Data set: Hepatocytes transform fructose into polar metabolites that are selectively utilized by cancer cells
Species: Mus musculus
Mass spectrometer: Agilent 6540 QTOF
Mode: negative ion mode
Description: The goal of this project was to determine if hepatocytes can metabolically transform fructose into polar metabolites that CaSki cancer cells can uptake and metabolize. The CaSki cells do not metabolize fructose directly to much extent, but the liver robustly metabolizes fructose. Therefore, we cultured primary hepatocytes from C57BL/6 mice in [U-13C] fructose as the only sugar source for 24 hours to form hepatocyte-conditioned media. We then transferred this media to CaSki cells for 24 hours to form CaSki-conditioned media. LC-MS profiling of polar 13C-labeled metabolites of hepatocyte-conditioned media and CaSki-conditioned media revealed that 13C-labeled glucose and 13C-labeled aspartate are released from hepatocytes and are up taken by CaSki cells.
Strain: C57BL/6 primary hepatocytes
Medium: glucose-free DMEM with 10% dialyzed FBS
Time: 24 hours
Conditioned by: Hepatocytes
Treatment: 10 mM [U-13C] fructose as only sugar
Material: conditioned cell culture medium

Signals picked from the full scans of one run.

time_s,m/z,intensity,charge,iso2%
384,685.208,1.8e4,1,20
384,184.835,3.7e3,-,-
384,191.041,2.1e3,-,-
385,96.971,3.3e5,-,-
385,187.099,6.1e3,-,-
385,248.063,2.3e3,-,-
385,253.947,2.1e3,-,-
385,136.035,2.0e3,-,-
386,134.867,1.1e4,-,-
386,138.041,2.3e3,-,-
387,139.045,1.2e4,-,-
387,135.032,7.4e3,-,-
388,131.048,2.8e4,-,-
388,167.026,2.4e4,-,-
388,169.024,8.7e3,-,-
388,289.054,6.1e3,-,-
388,132.043,3.2e3,-,-
388,88.041,3.0e3,-,-
388,226.061,2.4e3,-,-
388,168.035,2.3e3,-,-
389,173.059,1.6e5,1,1
389,209.036,6.0e4,1,36
389,325.029,4.4e3,-,-
389,197.042,3.5e3,-,-
389,155.050,2.9e3,-,-
390,197.045,2.7e3,-,-
391,134.871,1.2e4,-,-
391,134.926,1.1e4,-,-
391,90.937,8.0e3,-,-
391,136.924,4.4e3,-,-
391,150.999,2.0e3,-,-
392,169.836,2.5e3,-,-
396,56.996,4.0e3,-,-
397,118.959,5.8e3,-,-
399,125.901,3.5e3,-,-
399,72.970,3.4e3,-,-
400,182.934,7.0e3,-,-
400,198.908,5.8e3,-,-
400,162.952,3.2e3,-,-
401,116.961,5.2e4,-,-
402,348.872,6.3e3,-,-
403,144.979,7.8e3,-,-
404,100.987,2.2e4,1,-
404,346.875,8.4e3,-,-
406,573.120,5.0e3,1,24
412,123.903,4.4e3,-,-
413,286.090,6.2e3,-,-
419,207.061,7.3e3,-,-
419,225.055,4.5e3,-,-
421,222.052,1.7e4,-,-
422,221.056,8.7e5,-,-
422,223.053,2.7e5,1,-
422,285.043,7.6e3,-,-
422,114.938,2.0e3,-,-
423,220.052,4.0e4,-,-
423,267.026,1.1e4,-,-
423,157.039,1.1e4,-,-
423,393.145,2.6e3,-,-
423,114.020,2.0e3,-,-
424,184.075,4.1e4,-,-
424,61.988,2.2e4,-,-
424,251.051,4.8e3,-,-
424,205.022,3.3e3,-,-
424,348.164,2.6e3,-,-
425,371.163,5.8e4,-,-
425,248.075,3.8e4,-,-
425,158.036,1.1e4,-,-
425,117.039,5.0e3,-,-
425,355.185,4.8e3,-,-
425,129.993,4.8e3,-,-
425,148.054,4.5e3,-,-
425,94.040,4.2e3,-,-
425,247.072,2.8e3,-,-
425,104.036,2.3e3,-,-
425,135.048,2.3e3,-,-
426,185.079,8.8e5,1,1
426,92.036,6.3e5,-,-
426,167.068,1.7e5,-,-
426,74.024,8.3e4,-,-
426,149.057,7.9e4,-,-
426,123.050,6.7e4,-,-
426,136.054,4.0e4,-,-
426,154.064,4.0e4,-,-
426,90.020,1.5e4,-,-
426,173.998,1.0e4,-,-
426,409.119,9.2e3,-,-
426,370.160,6.8e3,-,-
426,192.002,6.2e3,-,-
426,73.019,3.3e3,-,-
426,413.121,2.9e3,-,-
426,298.067,2.9e3,-,-
426,373.168,2.3e3,-,-
426,169.079,2.2e3,-,-
427,118.043,8.8e4,-,-
427,61.021,6.1e4,-,-
427,91.032,1.6e4,-,-
427,131.046,5.6e3,-,-
427,316.078,2.8e3,-,-
428,105.039,4.8e4,-,-
428,166.062,1.1e4,-,-
428,110.047,9.1e3,-,-
428,381.154,5.2e3,-,-
428,565.234,3.4e3,-,-
428,122.046,2.7e3,-,-
428,281.076,2.7e3,-,-
428,183.070,2.1e3,-,-
429,379.150,1.7e5,-,-
429,378.151,5.7e4,-,-
429,377.148,5.6e3,-,-
430,142.017,5.9e3,-,-
430,388.137,2.6e3,-,-
431,479.264,6.9e3,1,-
432,404.110,8.2e3,-,-
433,366.154,5.5e5,1,2
433,365.150,2.5e4,-,-
433,573.120,3.3e3,1,28
433,380.155,3.1e3,-,-
434,180.069,7.9e4,1,2
434,218.026,6.3e3,-,-
435,165.026,2.6e3,-,-
436,399.101,2.1e3,-,-
439,245.042,2.2e3,-,-
440,328.102,7.8e3,-,-
442,100.005,1.1e4,-,-
443,289.054,2.3e3,-,-
449,220.891,2.2e3,-,-
450,201.074,8.3e3,-,-
450,198.909,6.3e3,-,-
451,198.064,5.7e3,-,-
451,162.952,3.3e3,-,-
452,144.979,7.1e3,-,-
452,195.053,4.6e3,1,26
455,160.952,2.9e4,1,-
457,182.987,2.0e3,-,-
462,381.166,5.8e3,-,-
463,182.934,6.3e3,-,-
464,380.167,2.2e3,-,-
465,187.095,1.7e4,-,-
468,350.127,2.9e3,-,-
471,170.060,1.4e4,-,-
475,337.909,1.4e4,-,-
488,339.907,6.8e3,-,-
488,322.083,2.1e3,-,-
490,117.038,2.1e3,-,-
491,295.046,3.1e4,1,11
491,220.048,6.7e3,-,-
492,215.036,2.4e4,1,44
492,119.037,1.4e4,-,-
492,365.144,7.9e3,-,-
492,118.044,6.6e3,-,-
492,362.134,4.7e3,1,-
492,556.206,2.5e3,1,-
493,373.130,5.5e4,1,24
493,367.111,3.2e4,-,-
493,370.121,3.1e4,-,-
493,376.140,2.3e4,1,-
493,372.130,2.2e4,-,-
493,379.150,1.6e4,1,-
493,371.130,1.3e4,-,-
493,120.040,5.3e3,-,-
493,359.124,5.1e3,1,-
493,553.195,3.3e3,1,-
493,136.054,2.6e3,-,-
494,218.046,1.2e4,-,-
494,369.122,1.2e4,-,-
494,368.125,8.6e3,-,-
494,122.047,6.0e3,-,-
494,559.215,2.5e3,1,-
495,394.983,3.0e3,-,-
502,322.083,2.0e3,-,-
510,118.052,1.4e5,-,-
510,298.118,1.2e5,1,9
510,304.138,7.9e4,1,-
510,301.128,5.5e4,1,27
512,119.048,9.6e3,-,-
514,124.009,1.5e4,-,-
514,304.074,4.3e3,-,-
514,307.088,2.3e3,-,-
515,310.096,2.7e3,-,-
521,142.017,5.5e3,-,-
522,473.245,2.1e3,-,-
523,204.040,2.7e3,-,-
523,60.017,2.6e3,-,-
524,61.020,8.0e3,-,-
524,102.029,2.4e3,-,-
524,87.010,2.2e3,-,-
525,373.130,9.7e4,1,24
525,370.121,5.6e4,1,-
525,185.079,4.8e4,-,-
525,92.035,4.5e4,-,-
525,182.069,3.3e4,1,29
525,379.150,2.6e4,-,-
525,119.037,1.8e4,-,-
525,378.150,1.6e4,-,-
525,123.050,1.2e4,-,-
525,167.068,1.1e4,-,-
525,365.144,8.6e3,-,-
525,74.025,6.9e3,-,-
525,164.058,6.5e3,-,-
525,362.134,5.9e3,1,-
